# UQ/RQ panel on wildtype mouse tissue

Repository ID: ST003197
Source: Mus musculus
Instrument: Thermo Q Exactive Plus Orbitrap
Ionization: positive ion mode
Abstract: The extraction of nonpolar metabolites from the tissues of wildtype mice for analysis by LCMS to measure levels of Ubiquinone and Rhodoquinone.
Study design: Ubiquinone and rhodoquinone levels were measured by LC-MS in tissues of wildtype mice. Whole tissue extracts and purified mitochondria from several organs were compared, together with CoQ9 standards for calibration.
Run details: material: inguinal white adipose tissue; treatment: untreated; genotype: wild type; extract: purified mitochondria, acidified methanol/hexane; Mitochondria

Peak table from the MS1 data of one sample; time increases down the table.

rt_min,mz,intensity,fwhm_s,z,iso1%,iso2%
4.80,677.5,1.2e5,4,-,-,-
4.80,816.7,1.2e5,10,-,-,-
4.80,657.5,9.7e4,4,-,-,-
4.80,743.6,5.2e4,7,-,-,-
4.80,696.6,5.1e4,3,-,-,-
4.80,642.6,4.2e4,6,-,-,-
4.80,996.8,1.8e4,7,-,-,-
4.81,694.5,8.3e4,4,1,31,-
4.81,628.5,7.1e4,13,-,-,-
4.81,766.6,5.3e4,6,-,-,-
4.81,740.5,3.4e4,9,-,-,-
4.81,651.6,2.6e4,7,-,-,-
4.81,715.6,1.6e4,4,-,-,-
4.82,951.7,9.6e4,7,-,-,-
4.82,619.5,3.9e4,6,-,-,-
4.82,716.5,3.4e4,12,-,-,-
4.82,773.7,3.1e4,7,-,-,-
4.83,614.6,1.0e5,4,1,58,-
4.83,627.5,9.6e4,4,-,-,-
4.83,717.6,3.9e4,6,-,-,-
4.83,641.6,3.1e4,7,-,-,-
4.83,711.6,1.6e4,7,-,-,-
4.84,860.7,1.1e5,6,-,-,-
4.84,743.6,1.1e5,3,1,73,-
4.84,672.6,6.7e4,5,1,46,-
4.84,622.6,5.9e4,7,1,28,-
4.84,644.5,4.8e4,2,-,-,-
4.84,624.6,4.4e4,7,-,-,-
4.84,713.6,3.8e4,9,-,-,-
4.84,754.6,3.5e4,2,-,-,-
4.84,640.6,3.0e4,4,-,-,-
4.84,727.6,2.9e4,6,-,-,-
4.84,696.6,2.4e4,5,-,-,-
4.84,643.6,2.2e4,4,-,-,-
4.84,689.6,1.6e4,9,-,-,-
4.85,818.7,9.6e4,9,1,48,-
4.85,793.7,5.7e4,2,-,-,-
4.85,730.7,4.6e4,4,1,52,-
4.85,663.2,4.1e4,5,-,-,-
4.85,810.7,2.9e4,4,-,-,-
4.86,718.6,9.9e4,3,1,47,-
4.86,683.5,3.6e4,2,-,-,-
4.86,639.5,1.9e4,5,-,-,-
4.87,762.7,5.5e4,7,1,48,-
4.87,713.5,4.4e4,4,-,-,-
4.87,697.5,3.6e4,4,-,-,-
4.87,693.6,2.8e4,4,-,-,-
4.88,781.7,4.4e4,9,-,-,-
4.89,638.7,6.2e4,3,1,47,-
4.89,606.6,4.3e4,4,-,-,-
4.90,985.8,8.7e4,5,1,66,-
4.90,688.5,3.9e4,7,-,-,-
4.90,981.8,3.2e4,6,-,-,-
4.91,628.6,9.3e4,2,-,-,-
4.91,753.5,9.1e4,3,1,29,-
4.91,738.5,6.2e4,6,-,-,-
4.91,614.6,4.7e4,7,-,-,-
4.91,754.5,4.3e4,4,-,-,-
4.91,625.6,2.4e4,4,-,-,-
4.92,750.5,6.8e4,29,-,-,-
4.92,607.5,6.1e4,5,-,-,-
4.92,666.6,3.6e4,6,1,54,-
4.92,758.6,3.4e4,5,-,-,-
4.92,726.6,2.8e4,17,-,-,-
4.92,776.2,2.0e4,4,-,-,-
4.92,750.6,1.9e4,4,-,-,-
4.92,657.6,1.7e4,3,-,-,-
4.94,635.6,1.1e5,3,-,-,-
4.94,779.7,4.5e4,6,-,-,-
4.94,652.6,4.4e4,5,-,-,-
4.94,864.3,3.9e4,3,1,80,-
4.94,776.7,3.8e4,2,-,-,-
4.94,760.7,3.4e4,4,-,-,-
4.94,866.3,3.2e4,2,-,-,-
4.94,668.6,2.3e4,4,-,-,-
4.95,613.5,5.1e4,4,-,-,-
4.95,605.5,4.9e4,6,-,-,-
4.95,787.6,4.9e4,6,-,-,-
4.95,639.7,2.9e4,3,-,-,-
4.95,768.1,1.8e4,3,-,-,-
4.96,734.6,9.4e4,5,1,43,-
4.96,750.4,7.5e4,4,-,-,-
4.96,812.7,7.2e4,9,-,-,-
4.96,654.6,7.1e4,4,1,36,-
4.96,802.7,5.6e4,5,1,65,-
4.96,718.7,5.3e4,2,1,61,-
4.96,600.5,4.4e4,7,-,-,-
4.96,753.5,4.3e4,9,-,-,-
4.96,689.6,3.4e4,3,-,-,-
4.96,950.8,2.8e4,9,-,-,-
4.96,974.8,2.0e4,21,-,-,-
4.96,731.6,1.7e4,5,-,-,-
4.96,633.0,1.7e4,7,-,-,-
4.97,647.5,1.1e5,3,1,46,-
4.97,817.7,6.7e4,12,-,-,-
4.97,675.5,5.9e4,4,1,36,-
4.97,785.6,5.7e4,12,-,-,-
4.97,659.5,4.4e4,5,-,-,-
4.97,672.5,4.1e4,15,-,-,-
4.97,656.6,4.0e4,4,1,66,23
4.97,753.6,3.1e4,3,-,-,-
4.97,653.5,2.3e4,8,-,-,-
4.98,822.7,9.6e4,14,-,-,-
4.98,617.5,5.1e4,5,1,35,22
4.98,605.5,4.6e4,10,-,-,-
4.98,688.5,4.1e4,8,-,-,-
4.98,796.7,4.0e4,10,-,-,-
4.98,776.7,3.0e4,4,1,73,-
4.98,983.8,2.1e4,7,-,-,-
4.98,797.1,1.7e4,4,-,-,-
4.99,633.1,8.5e4,3,1,46,-
4.99,780.7,5.8e4,2,-,-,-
4.99,633.5,4.8e4,3,-,-,-
4.99,644.5,4.8e4,11,-,-,-
4.99,774.7,2.4e4,9,-,-,-
5.00,602.5,5.4e4,6,-,-,-
5.00,745.6,5.0e4,4,-,-,-
5.00,692.7,3.5e4,12,-,-,-
5.00,995.7,1.7e4,9,-,-,-
5.01,678.6,3.7e4,6,-,-,-
5.01,826.2,2.9e4,4,-,-,-
5.01,671.6,2.6e4,3,-,-,-
5.01,670.6,2.5e4,6,-,-,-
5.01,743.6,2.3e4,6,-,-,-
5.02,638.7,1.2e5,10,1,52,8
5.02,740.6,9.0e4,3,-,-,-
5.02,787.6,7.9e4,6,1,79,-
5.02,642.6,7.3e4,4,1,39,-
5.02,621.5,6.2e4,6,-,-,-
5.02,652.6,5.6e4,4,-,-,-
5.02,782.7,5.5e4,12,-,-,-
5.02,780.7,4.9e4,7,1,67,-
5.02,764.7,4.0e4,10,1,46,-
5.02,761.6,3.1e4,5,-,-,-
5.02,645.5,2.9e4,24,-,-,-
5.02,669.6,1.7e4,6,-,-,-
5.03,745.6,8.6e4,3,1,53,-
5.03,674.6,7.8e4,5,1,50,-
5.03,651.6,3.8e4,4,-,-,-
5.03,729.6,2.8e4,3,-,-,-
5.03,611.4,2.6e4,18,-,-,-
5.03,976.8,2.2e4,15,-,-,-
5.03,991.8,1.7e4,11,-,-,-
5.04,969.8,8.1e4,17,-,-,-
5.04,694.6,7.2e4,2,1,61,-
5.04,706.7,3.2e4,18,1,55,-
5.04,834.2,2.6e4,4,1,80,-
5.04,654.6,1.7e4,6,-,-,-
5.05,967.7,9.9e4,6,1,76,-
5.05,964.8,9.4e4,22,-,-,-
5.05,720.6,8.8e4,4,1,60,-
5.05,741.5,8.4e4,4,1,72,-
5.05,732.7,4.2e4,4,1,56,-
5.05,725.6,3.4e4,4,-,-,-
5.05,697.6,2.4e4,12,-,-,-
5.05,855.2,2.2e4,6,-,-,-
5.05,836.2,2.1e4,2,-,-,-
5.06,962.8,1.2e5,23,1,76,-
5.06,715.5,5.4e4,4,-,-,-
5.06,716.5,5.4e4,9,-,-,-
5.06,751.5,4.4e4,28,-,-,-
5.06,700.6,3.4e4,9,-,-,-
5.07,819.7,6.9e4,9,-,-,-
5.07,775.5,1.5e4,14,-,-,-
5.08,624.6,3.9e4,6,-,-,-
5.08,606.5,3.4e4,4,-,-,-
5.08,790.7,2.4e4,11,-,-,-
5.08,673.5,2.1e4,18,-,-,-
5.09,961.7,1.2e5,7,-,-,-
5.09,600.5,1.1e5,6,-,-,-
5.09,934.8,8.6e4,6,-,-,-
5.09,652.6,6.1e4,5,1,39,24
5.09,987.8,5.3e4,5,1,81,-
5.09,982.8,3.5e4,22,1,62,-
5.09,884.2,2.4e4,3,-,-,-
5.09,996.8,2.1e4,22,-,-,-
5.09,761.7,1.8e4,4,-,-,-
5.10,641.6,2.7e4,7,-,-,-
5.10,754.6,2.5e4,6,-,-,-
5.10,760.7,2.2e4,5,-,-,-
5.10,656.5,1.6e4,10,-,-,-
5.11,908.8,9.0e4,5,-,-,-
5.11,755.5,7.7e4,4,1,17,-
5.11,698.6,6.3e4,4,1,71,-
5.11,739.6,6.1e4,4,-,-,-
5.11,756.6,4.7e4,3,-,-,-
5.11,613.6,4.1e4,7,-,-,-
5.11,743.6,3.3e4,4,-,-,-
5.11,714.6,2.9e4,2,-,-,-
5.11,984.8,2.6e4,14,-,-,-
5.11,913.2,2.3e4,6,-,-,-
5.11,797.7,2.1e4,9,-,-,-
5.11,683.6,2.1e4,6,-,-,-
5.11,798.7,2.0e4,4,-,-,-
5.12,636.6,5.1e4,6,-,-,-
5.12,687.6,2.1e4,8,-,-,-
5.13,840.7,9.6e4,2,-,-,-
5.13,811.7,6.0e4,5,-,-,-
5.13,668.6,2.3e4,10,-,-,-
5.14,804.7,9.0e4,4,1,50,-
5.14,780.7,5.9e4,3,1,53,-
5.14,807.7,5.3e4,7,-,-,-
5.14,613.5,4.0e4,4,-,-,-
5.14,641.6,3.5e4,7,-,-,-
5.14,635.6,3.3e4,4,-,-,-
5.14,689.6,3.0e4,6,1,49,-
5.14,942.2,2.2e4,6,-,-,-
5.14,991.6,2.0e4,7,-,-,-
5.14,784.7,1.9e4,2,-,-,-
5.15,931.7,1.1e5,15,-,-,-
5.15,815.7,1.0e5,17,-,-,-
5.15,966.8,8.2e4,11,-,-,-
5.15,778.7,8.2e4,4,1,54,-
5.15,669.5,2.0e4,4,-,-,-
5.15,788.8,1.7e4,12,-,-,-
5.16,801.7,1.0e5,11,1,53,-
5.16,713.6,9.2e4,6,1,53,21
5.16,687.5,8.5e4,4,1,48,-
5.16,628.5,4.7e4,8,-,-,-
5.16,773.7,2.0e4,6,-,-,-
5.17,688.5,5.4e4,4,-,-,-
5.17,644.5,4.9e4,14,1,50,-
5.17,732.6,3.0e4,52,-,-,-
5.17,750.7,3.0e4,26,-,-,-
5.17,746.7,2.4e4,10,1,63,-
5.17,651.6,2.3e4,2,-,-,-
5.17,757.7,1.8e4,6,-,-,-
5.18,808.7,9.2e4,2,1,64,-
5.18,955.7,8.7e4,10,1,68,-
5.18,992.8,4.0e4,4,1,92,-
5.18,618.5,3.3e4,4,-,-,-
5.18,662.6,2.7e4,3,-,-,-
5.19,617.5,8.5e4,5,1,45,-
5.19,615.5,5.9e4,6,-,-,-
5.19,798.7,2.5e4,2,-,-,-
5.19,627.5,2.1e4,10,-,-,-
5.19,657.6,1.5e4,4,-,-,-
5.20,636.6,6.9e4,5,-,-,-
5.20,812.7,2.8e4,2,-,-,-
5.20,676.7,2.2e4,11,1,54,-
5.20,751.7,1.7e4,22,-,-,-
5.21,613.6,3.1e4,2,-,-,-
5.21,795.7,2.9e4,12,-,-,-
5.21,971.3,2.1e4,5,-,-,-
5.21,754.7,1.8e4,6,-,-,-
5.21,720.7,1.5e4,7,-,-,-
5.22,808.7,8.5e4,5,-,-,-
5.22,784.7,2.0e4,6,-,-,-
5.23,932.8,1.1e5,7,-,-,-
5.23,662.6,3.7e4,5,-,-,-
5.23,734.7,2.8e4,5,-,-,-
5.23,773.6,2.3e4,4,-,-,-
5.24,824.7,6.2e4,10,-,-,-
5.24,812.7,3.4e4,3,-,-,-
5.24,624.6,1.6e4,4,-,-,-
5.25,963.7,1.1e5,4,-,-,-
5.25,620.6,1.1e5,2,1,54,-
5.25,970.8,6.3e4,24,1,90,-
5.25,633.6,4.4e4,4,-,-,-
5.25,600.5,3.2e4,3,-,-,-
5.25,743.6,2.2e4,10,-,-,-
5.25,773.6,2.0e4,6,-,-,-
5.25,691.7,1.7e4,12,-,-,-
5.26,644.5,5.6e4,15,1,52,-
5.26,950.8,4.6e4,16,-,-,-
5.26,967.8,4.5e4,4,-,-,-
5.26,639.7,3.0e4,4,-,-,-
5.26,696.6,2.5e4,8,-,-,-
5.26,985.8,2.0e4,7,-,-,-
5.26,659.6,1.7e4,15,-,-,-
5.27,655.6,6.3e4,6,-,-,-
5.27,678.7,5.4e4,10,1,49,-
5.27,984.3,4.1e4,39,1,52,-
5.27,703.7,2.5e4,6,1,44,-
5.27,848.3,2.3e4,3,-,-,-
5.27,760.7,2.3e4,8,1,66,-
5.27,617.6,2.2e4,3,-,-,-
5.27,713.6,2.1e4,12,-,-,-
5.27,850.3,1.9e4,4,-,-,-
5.27,752.7,1.5e4,18,-,-,-
5.28,703.4,6.0e4,7,1,18,-
5.28,766.5,3.4e4,6,-,-,-
5.28,734.7,3.1e4,6,-,-,-
5.29,938.3,2.4e4,4,1,79,-
5.29,940.3,2.2e4,3,-,-,-
5.29,775.6,1.5e4,17,-,-,-
5.30,788.7,7.1e4,4,1,65,27
5.30,762.7,3.9e4,7,-,-,-
5.30,738.5,2.8e4,26,1,59,-
5.30,643.4,2.4e4,57,-,-,-
5.30,995.8,1.7e4,15,-,-,-
5.31,638.7,1.0e5,6,1,43,-
5.31,631.5,8.0e4,3,1,44,-
5.31,822.7,7.3e4,10,-,-,-
5.31,614.6,6.7e4,21,-,-,-
5.31,964.8,5.4e4,8,-,-,-
5.31,803.7,4.4e4,7,-,-,-
5.31,835.6,3.9e4,6,-,-,-
5.31,783.6,3.5e4,10,-,-,-
5.31,720.7,3.4e4,10,1,56,-
5.31,757.6,3.1e4,6,1,77,-
5.31,797.7,2.2e4,4,-,-,-
5.31,798.7,2.0e4,12,-,-,-
5.33,705.1,9.5e4,5,1,66,22
5.33,821.7,6.6e4,7,-,-,-
5.33,812.7,5.5e4,5,-,-,-
5.33,672.5,4.7e4,10,-,-,-
5.33,766.5,4.4e4,15,-,-,-
5.33,998.8,2.2e4,17,-,-,-
5.33,961.8,2.0e4,6,-,-,-
5.34,707.1,5.5e4,4,1,35,-
5.34,628.4,3.8e4,2,-,-,-
5.35,641.5,2.3e4,14,-,-,-
5.35,656.5,2.2e4,8,-,-,-
5.35,737.7,1.9e4,9,-,-,-
5.36,600.5,1.0e5,7,-,-,-
5.36,832.7,1.0e5,7,1,53,-
5.36,834.7,7.6e4,6,-,-,-
5.36,621.4,4.7e4,54,-,-,-
5.36,979.7,4.5e4,14,1,88,-
5.36,960.8,4.3e4,19,-,-,-
5.36,716.6,3.6e4,28,-,-,-
5.36,741.6,2.3e4,6,1,60,-
5.36,986.8,2.0e4,21,-,-,-
5.37,806.7,8.6e4,6,1,62,-
5.37,780.7,3.7e4,5,1,59,-
5.37,710.6,3.6e4,5,1,56,-
5.37,703.5,3.5e4,4,-,-,-
5.37,813.7,3.2e4,5,-,-,-
5.37,731.5,2.4e4,15,-,-,-
5.37,743.6,1.9e4,5,-,-,-
5.37,782.7,1.8e4,14,-,-,-
5.38,726.6,5.3e4,4,1,56,26
5.38,771.7,3.4e4,7,-,-,-
5.38,715.6,2.1e4,4,-,-,-
5.38,700.5,1.9e4,5,-,-,-
5.39,983.3,6.8e4,38,-,-,-
5.39,964.8,3.0e4,8,-,-,-
5.39,827.7,2.7e4,16,-,-,-
5.39,755.7,1.9e4,17,-,-,-
5.39,668.6,1.9e4,9,-,-,-
5.39,676.6,1.5e4,5,-,-,-
5.40,634.5,7.8e4,113,-,-,-
5.40,614.5,6.0e4,5,-,-,-
5.40,613.5,5.1e4,4,-,-,-
5.40,812.7,4.8e4,4,1,51,-
5.40,672.5,4.2e4,7,-,-,-
5.40,734.7,2.1e4,6,-,-,-
5.40,667.7,1.9e4,7,-,-,-
5.40,993.7,1.9e4,15,-,-,-
5.40,787.6,1.7e4,6,-,-,-
5.40,680.7,1.5e4,8,-,-,-
5.41,702.4,1.2e5,9,-,-,-
5.41,638.7,1.1e5,9,1,50,10
5.41,631.5,8.0e4,9,-,-,-
5.41,612.6,7.5e4,7,1,50,-
5.41,686.4,6.4e4,55,-,-,-
5.41,752.5,5.8e4,151,1,19,21
5.41,688.5,3.5e4,18,-,-,-
5.41,658.6,2.7e4,5,-,-,-
5.41,781.7,2.5e4,4,-,-,-
5.41,716.6,2.4e4,7,-,-,-
5.41,804.7,1.8e4,6,-,-,-
5.42,628.5,5.0e4,14,-,-,-
5.42,994.8,3.3e4,6,1,79,-
5.43,617.5,7.4e4,10,1,42,28
5.43,666.7,3.4e4,12,1,45,-
5.44,608.6,8.4e4,5,-,-,-
5.44,629.5,3.5e4,11,-,-,-
5.44,956.8,3.2e4,8,-,-,-
5.44,989.7,2.7e4,14,1,88,-
5.44,694.7,1.9e4,6,1,41,-
5.45,619.5,4.1e4,5,-,-,-
5.45,676.7,1.7e4,7,-,-,-
5.46,721.6,6.7e4,5,-,-,-
5.46,958.8,4.3e4,9,-,-,-
5.46,978.7,2.1e4,12,-,-,-
5.46,657.5,2.1e4,5,-,-,-
5.46,629.5,2.1e4,2,-,-,-
5.46,720.7,2.0e4,6,-,-,-
5.47,854.7,4.8e4,11,-,-,-
5.47,823.7,2.3e4,6,-,-,-
5.47,617.6,2.0e4,6,-,-,-
5.47,673.6,1.6e4,14,-,-,-
5.48,614.6,7.9e4,25,-,-,-
5.48,981.7,3.5e4,17,1,69,-
5.48,656.5,2.9e4,12,-,-,-
5.48,668.6,2.4e4,4,1,61,-
5.48,792.7,2.1e4,35,-,-,-
5.48,750.7,2.0e4,15,-,-,-
5.48,694.7,1.9e4,6,1,40,-
5.48,691.5,1.5e4,9,-,-,-
5.49,934.8,4.1e4,7,-,-,-
5.49,774.7,2.3e4,7,1,64,-
5.49,647.5,2.2e4,6,-,-,-
5.49,683.6,1.5e4,8,-,-,-
5.50,973.8,3.2e4,15,1,95,-
5.50,696.7,1.9e4,7,-,-,-
5.50,760.7,1.9e4,12,-,-,-
5.51,655.5,4.2e4,15,-,-,-
